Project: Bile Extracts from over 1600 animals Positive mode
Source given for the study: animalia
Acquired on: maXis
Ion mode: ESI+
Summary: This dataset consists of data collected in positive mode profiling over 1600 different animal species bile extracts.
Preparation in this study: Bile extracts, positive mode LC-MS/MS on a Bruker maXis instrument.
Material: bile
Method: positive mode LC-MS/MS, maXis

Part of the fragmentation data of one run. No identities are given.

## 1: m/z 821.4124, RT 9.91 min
687.431; 93,
686.439; 588,
686.361; 113,
685.432; 999,
685.337; 154,
410.855; 81,
362.915; 54,
354.896; 64,
352.894; 49,
344.861; 43,
227.951; 45,
226.951; 311,
226.922; 48,
218.922; 72,
216.920; 415,
208.894; 59,
176.066; 41

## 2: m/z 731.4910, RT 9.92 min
689.417; 55,
688.438; 254,
687.998; 50,
687.443; 999,
687.293; 104,
686.438; 630,
685.435; 40,
551.344; 63,
226.951; 166,
218.920; 45,
216.918; 73,
204.983; 41,
200.952; 63,
158.964; 179,
134.019; 42

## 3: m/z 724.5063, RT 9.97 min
687.427; 48,
686.443; 355,
685.437; 999,
589.529; 213,
588.532; 566,
226.948; 67,
216.922; 41

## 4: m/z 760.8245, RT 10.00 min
430.908; 51,
420.886; 68,
362.931; 53,
354.881; 61,
352.891; 149,
294.940; 68,
270.985; 40,
228.962; 56,
226.950; 999,
226.871; 63,
218.918; 79,
216.921; 381,
200.946; 84,
184.071; 382,
158.964; 241,
135.005; 43,
101.070; 67

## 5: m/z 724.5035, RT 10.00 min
687.444; 66,
686.436; 328,
685.433; 999,
589.515; 90,
588.530; 214,
226.950; 142,
218.921; 65,
216.912; 62,
200.953; 60

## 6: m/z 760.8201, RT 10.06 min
420.876; 95,
362.936; 87,
354.892; 86,
352.894; 107,
294.934; 169,
226.950; 999,
218.917; 126,
216.921; 513,
200.952; 54,
184.077; 108,
158.964; 174,
135.003; 52

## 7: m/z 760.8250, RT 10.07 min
488.879; 42,
430.926; 66,
422.890; 58,
420.880; 112,
418.924; 43,
362.890; 75,
352.896; 205,
336.924; 42,
294.942; 78,
284.907; 70,
227.939; 85,
226.952; 999,
218.919; 195,
218.895; 46,
217.925; 80,
216.921; 590,
216.867; 59,
200.951; 88,
184.071; 318,
162.053; 102,
158.963; 331,
148.927; 61

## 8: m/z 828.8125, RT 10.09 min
430.909; 55,
420.879; 118,
362.922; 109,
354.887; 86,
352.895; 318,
294.941; 84,
284.914; 41,
226.950; 999,
218.922; 230,
216.922; 440,
200.947; 44,
158.964; 109,
158.942; 59

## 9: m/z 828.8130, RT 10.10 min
556.882; 52,
540.890; 41,
498.880; 42,
430.908; 70,
422.881; 95,
420.889; 138,
420.820; 41,
362.930; 171,
362.883; 41,
354.877; 81,
352.895; 329,
294.935; 84,
284.912; 73,
227.952; 78,
226.950; 999,
218.920; 137,
218.886; 53,
216.923; 371,
200.952; 51,
176.062; 50,
158.962; 250,
135.005; 121

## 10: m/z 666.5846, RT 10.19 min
666.576; 828,
664.622; 52,
664.577; 54,
485.366; 52,
397.252; 50,
380.252; 49,
336.928; 65,
312.290; 209,
311.289; 999,
311.238; 162,
303.165; 94,
283.257; 81,
270.981; 89,
265.246; 60,
260.952; 52,
227.944; 52,
226.951; 425,
216.919; 60,
216.116; 49,
200.954; 341,
190.925; 72,
177.076; 78,
176.070; 48,
158.959; 48,
135.002; 117

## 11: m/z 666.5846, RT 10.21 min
666.590; 429,
485.372; 57,
485.344; 64,
396.987; 63,
362.929; 123,
339.320; 69,
336.931; 68,
312.297; 321,
311.292; 999,
283.264; 165,
270.961; 82,
265.017; 61,
258.959; 55,
244.847; 57,
228.940; 57,
226.952; 552,
226.915; 69,
216.919; 71,
200.950; 370,
193.037; 69,
190.913; 62,
175.037; 85,
162.052; 58,
158.962; 176,
132.985; 79

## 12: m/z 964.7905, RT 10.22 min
694.854; 59,
691.498; 56,
634.865; 61,
624.859; 102,
556.841; 68,
515.903; 74,
490.871; 88,
488.875; 197,
430.921; 445,
422.878; 133,
422.846; 82,
420.883; 165,
420.854; 172,
362.925; 252,
362.874; 110,
354.898; 216,
354.063; 69,
352.896; 351,
295.947; 73,
294.941; 107,
284.869; 55,
270.948; 53,
227.961; 53,
226.951; 999,
226.909; 56,
218.926; 76,
216.923; 446,
158.966; 212

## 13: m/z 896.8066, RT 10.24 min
617.916; 55,
558.855; 51,
490.876; 69,
488.876; 102,
430.909; 94,
430.852; 61,
422.870; 118,
421.971; 54,
420.887; 228,
412.856; 56,
363.929; 51,
362.930; 176,
354.898; 55,
354.849; 62,
352.888; 374,
336.930; 55,
298.017; 48,
296.987; 72,
294.934; 138,
286.889; 57,
286.031; 54,
284.914; 60,
235.137; 62,
226.952; 999,
218.919; 92,
216.925; 197,
200.953; 69,
158.963; 179

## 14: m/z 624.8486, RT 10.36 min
623.027; 279,
622.032; 999,
621.899; 44,
558.008; 95,
541.025; 53,
540.005; 300,
516.212; 47,
477.993; 96,
475.990; 51,
455.989; 78,
420.058; 50,
413.965; 55,
393.964; 44,
352.907; 86,
331.952; 57,
287.086; 61,
284.896; 43,
267.158; 47,
264.280; 66,
226.949; 987,
218.919; 215,
218.076; 57,
217.081; 56,
216.922; 565,
175.031; 55,
158.962; 487,
158.926; 89,
148.938; 51

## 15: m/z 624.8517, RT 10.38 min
623.030; 203,
622.948; 49,
622.037; 999,
621.908; 41,
621.802; 55,
557.992; 85,
557.966; 44,
540.010; 210,
539.983; 165,
477.993; 97,
476.003; 41,
413.972; 64,
393.968; 51,
354.935; 62,
354.896; 41,
352.899; 59,
294.932; 48,
286.989; 63,
282.985; 41,
226.951; 903,
226.902; 63,
223.981; 48,
218.918; 127,
217.924; 44,
216.920; 398,
158.963; 358,
150.936; 42

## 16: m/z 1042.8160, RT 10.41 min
770.823; 62,
702.859; 104,
634.890; 66,
614.826; 52,
568.960; 53,
566.883; 171,
507.168; 52,
498.905; 243,
488.871; 58,
465.221; 73,
437.190; 59,
430.916; 552,
430.884; 369,
420.883; 99,
410.865; 57,
366.989; 52,
362.921; 619,
362.872; 84,
352.878; 73,
310.997; 52,
294.940; 62,
270.960; 81,
226.949; 999,
216.919; 88,
216.890; 55,
200.952; 69,
176.063; 80,
158.962; 206

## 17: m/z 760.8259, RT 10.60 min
424.150; 46,
422.876; 50,
420.887; 99,
420.839; 55,
417.103; 49,
365.008; 96,
362.919; 42,
354.900; 73,
354.863; 46,
352.893; 96,
339.062; 41,
296.014; 42,
294.933; 70,
284.922; 65,
284.893; 71,
282.943; 44,
270.980; 62,
268.926; 45,
238.928; 51,
233.113; 41,
227.955; 140,
226.951; 999,
218.921; 249,
216.922; 513,
200.945; 108,
184.080; 129,
158.963; 193,
109.031; 46

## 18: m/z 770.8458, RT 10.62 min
430.920; 74,
362.927; 123,
294.933; 47,
227.957; 59,
226.951; 999,
158.964; 168

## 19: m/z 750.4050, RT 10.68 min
712.380; 189,
711.381; 535,
710.384; 480,
709.378; 999,
616.566; 54

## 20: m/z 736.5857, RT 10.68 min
670.596; 117,
669.594; 361,
668.593; 999,
226.951; 89

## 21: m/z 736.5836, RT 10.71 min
670.612; 92,
670.555; 51,
669.592; 484,
668.591; 999,
668.488; 117,
668.424; 50,
270.980; 46,
226.945; 114

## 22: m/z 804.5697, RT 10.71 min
670.599; 208,
669.603; 619,
668.591; 999,
668.386; 45,
336.903; 48,
294.945; 45,
270.978; 141,
262.940; 41,
241.072; 42,
226.948; 240,
226.907; 60,
216.924; 70,
200.956; 75,
158.962; 116,
134.994; 54

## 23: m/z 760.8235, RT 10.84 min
420.884; 91,
420.861; 64,
407.110; 57,
362.927; 57,
362.882; 61,
354.895; 60,
352.893; 168,
294.939; 94,
226.951; 999,
226.863; 54,
218.918; 120,
216.922; 471,
200.947; 47,
184.070; 67,
158.965; 304,
135.002; 48

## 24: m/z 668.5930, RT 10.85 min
668.593; 235,
666.617; 178,
485.361; 69,
430.876; 72,
362.930; 57,
356.340; 60,
312.314; 134,
311.292; 999,
283.268; 81,
272.031; 59,
270.989; 63,
269.983; 78,
260.986; 54,
260.946; 59,
226.948; 507,
226.898; 54,
158.964; 266,
135.000; 247

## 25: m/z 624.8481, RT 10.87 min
623.018; 186,
622.022; 999,
621.896; 65,
621.455; 53,
558.000; 54,
540.988; 61,
540.010; 294,
478.985; 59,
477.984; 150,
475.994; 66,
415.979; 65,
415.911; 50,
393.983; 45,
393.943; 56,
333.959; 93,
331.956; 53,
294.948; 77,
287.944; 44,
286.060; 48,
286.033; 49,
283.015; 52,
226.950; 630,
218.922; 250,
216.924; 331,
216.898; 100,
200.949; 132,
162.937; 45,
158.962; 399

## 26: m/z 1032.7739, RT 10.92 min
689.961; 63,
688.635; 55,
688.585; 73,
626.854; 96,
625.091; 59,
556.882; 57,
498.918; 115,
490.866; 107,
488.890; 62,
448.005; 58,
435.089; 55,
430.917; 173,
421.891; 91,
420.890; 329,
362.928; 168,
362.879; 56,
354.913; 64,
352.885; 71,
352.854; 59,
294.937; 78,
285.927; 59,
270.969; 78,
226.950; 999,
218.918; 167

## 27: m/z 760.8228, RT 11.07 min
480.888; 51,
420.882; 122,
362.925; 55,
354.893; 136,
352.899; 107,
352.866; 76,
336.934; 53,
299.069; 51,
286.903; 47,
286.034; 64,
270.966; 56,
268.943; 47,
227.949; 73,
226.951; 999,
218.918; 257,
218.067; 60,
217.089; 53,
216.926; 389,
216.891; 96,
200.952; 64,
184.074; 248,
176.030; 54,
160.967; 53,
158.964; 311,
151.095; 51,
149.014; 61,
134.990; 71,
134.974; 53

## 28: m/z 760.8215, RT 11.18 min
760.813; 86,
430.921; 107,
361.020; 129,
360.026; 69,
359.028; 158,
354.892; 62,
352.896; 195,
348.967; 74,
344.972; 103,
303.028; 61,
300.051; 87,
299.063; 232,
284.994; 71,
284.905; 83,
270.966; 60,
240.071; 88,
239.097; 122,
226.949; 999,
221.090; 66,
218.921; 241,
216.923; 642,
216.869; 68,
200.958; 67,
184.071; 89,
167.055; 173,
160.972; 61,
158.965; 223,
135.004; 136

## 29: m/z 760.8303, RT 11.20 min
488.844; 52,
422.979; 87,
420.891; 101,
354.884; 69,
353.085; 58,
352.887; 124,
352.848; 50,
299.064; 130,
282.974; 106,
282.891; 54,
270.977; 53,
241.103; 64,
239.099; 48,
238.918; 63,
226.952; 999,
219.009; 61,
218.921; 223,
217.074; 58,
216.920; 383,
200.949; 113,
184.069; 128,
158.963; 266,
156.996; 61,
150.037; 62

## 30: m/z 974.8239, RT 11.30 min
566.880; 117,
498.898; 183,
430.911; 475,
363.960; 49,
362.925; 514,
294.941; 183,
270.977; 41,
227.960; 52,
226.953; 999,
158.965; 59

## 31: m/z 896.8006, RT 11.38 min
631.950; 51,
490.020; 47,
435.023; 52,
420.873; 82,
418.982; 45,
362.928; 151,
354.959; 65,
353.047; 65,
352.902; 189,
327.241; 47,
319.232; 60,
299.019; 49,
294.926; 47,
286.986; 76,
284.948; 46,
284.908; 52,
279.146; 47,
271.981; 66,
270.980; 60,
256.958; 87,
226.951; 999,
226.903; 64,
218.918; 70,
216.914; 120,
200.939; 52,
158.964; 126,
156.979; 45,
135.004; 63

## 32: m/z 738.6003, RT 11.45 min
672.613; 125,
671.617; 407,
671.494; 55,
670.610; 999,
226.953; 95,
158.965; 85

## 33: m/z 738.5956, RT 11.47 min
672.612; 127,
671.609; 482,
670.609; 999

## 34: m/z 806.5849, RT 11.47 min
672.613; 126,
671.613; 540,
670.606; 999,
226.949; 62

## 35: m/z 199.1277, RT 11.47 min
183.115; 94,
182.107; 104,
181.114; 999,
170.066; 95,
169.076; 185,
169.040; 150,
154.060; 80,
140.042; 55,
95.065; 64

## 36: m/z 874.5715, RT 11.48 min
672.616; 53,
671.609; 151,
670.611; 301,
670.547; 104,
270.976; 47,
227.955; 58,
226.950; 999,
158.963; 958

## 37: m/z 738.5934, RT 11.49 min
672.606; 104,
671.611; 419,
670.607; 999

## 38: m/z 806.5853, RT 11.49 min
672.613; 134,
671.609; 383,
671.500; 48,
670.606; 999,
670.427; 40,
226.949; 40

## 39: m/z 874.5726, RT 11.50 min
672.611; 62,
671.608; 138,
671.549; 40,
670.602; 342,
226.949; 999,
159.966; 51,
158.963; 930

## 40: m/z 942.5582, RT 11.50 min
671.603; 75,
670.610; 133,
294.939; 121,
227.957; 44,
226.949; 999,
158.963; 320

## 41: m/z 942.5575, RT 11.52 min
671.622; 98,
670.605; 152,
294.943; 90,
227.953; 46,
226.950; 999,
158.964; 320

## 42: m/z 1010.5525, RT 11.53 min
670.603; 100,
362.919; 45,
294.936; 93,
227.953; 43,
226.950; 999,
158.966; 259

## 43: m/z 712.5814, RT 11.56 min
646.596; 115,
645.597; 422,
644.592; 999,
644.491; 80,
226.951; 58,
176.067; 40

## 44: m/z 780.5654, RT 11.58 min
646.598; 130,
645.595; 530,
644.594; 999,
226.951; 103

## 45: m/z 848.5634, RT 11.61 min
646.608; 44,
645.587; 62,
645.540; 57,
644.592; 303,
644.516; 102,
430.925; 40,
372.963; 44,
352.872; 50,
301.217; 81,
227.962; 62,
226.951; 802,
218.070; 42,
204.058; 46,
181.033; 42,
158.962; 999,
135.000; 53

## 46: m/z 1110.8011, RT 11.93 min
772.863; 56,
770.868; 47,
770.822; 62,
704.915; 52,
702.866; 78,
702.822; 82,
702.715; 48,
634.872; 148,
568.893; 49,
566.890; 290,
498.904; 294,
432.919; 41,
430.916; 545,
430.820; 45,
420.880; 44,
377.986; 42,
363.929; 56,
362.924; 565,
362.849; 102,
294.943; 151,
270.985; 51,
227.944; 58,
226.952; 999,
216.921; 50,
158.952; 90

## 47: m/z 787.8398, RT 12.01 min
720.657; 66,
556.787; 63,
449.090; 51,
447.923; 70,
447.897; 67,
430.910; 82,
398.046; 53,
379.933; 88,
379.178; 60,
364.882; 53,
362.928; 67,
315.017; 100,
312.030; 288,
311.928; 95,
311.006; 177,
294.939; 81,
270.962; 63,
244.045; 55,
243.939; 258,
226.950; 999,
216.919; 74,
200.957; 86,
184.067; 67,
176.067; 76,
175.008; 114,
158.963; 352,
134.999; 52,
107.961; 62

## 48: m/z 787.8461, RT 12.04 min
430.908; 74,
383.016; 55,
379.917; 56,
362.916; 65,
362.897; 50,
352.890; 100,
337.247; 55,
314.999; 49,
312.046; 137,
312.000; 58,
311.005; 162,
310.920; 91,
294.916; 148,
268.962; 56,
256.947; 58,
243.940; 154,
242.904; 55,
227.929; 62,
226.951; 999,
226.879; 54,
216.032; 55,
184.073; 117,
177.067; 49,
176.069; 91,
162.047; 70,
158.965; 386,
158.927; 82,
135.004; 60

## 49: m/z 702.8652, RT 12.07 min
362.923; 100,
294.936; 77,
226.951; 999,
158.963; 286

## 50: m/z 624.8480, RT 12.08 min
623.040; 147,
622.028; 999,
557.957; 42,
539.997; 139,
477.992; 78,
476.012; 57,
294.938; 52,
284.915; 46,
284.279; 41,
274.934; 52,
264.254; 50,
227.956; 45,
226.949; 555,
218.920; 162,
216.916; 527,
200.946; 43,
158.964; 391,
148.932; 55,
134.994; 47

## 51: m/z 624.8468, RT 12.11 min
623.034; 169,
622.982; 73,
622.025; 999,
621.926; 81,
558.022; 51,
541.017; 57,
540.001; 240,
477.990; 118,
455.989; 47,
393.973; 49,
352.887; 55,
294.935; 75,
227.955; 44,
226.949; 668,
218.918; 119,
216.921; 454,
200.946; 63,
158.960; 280
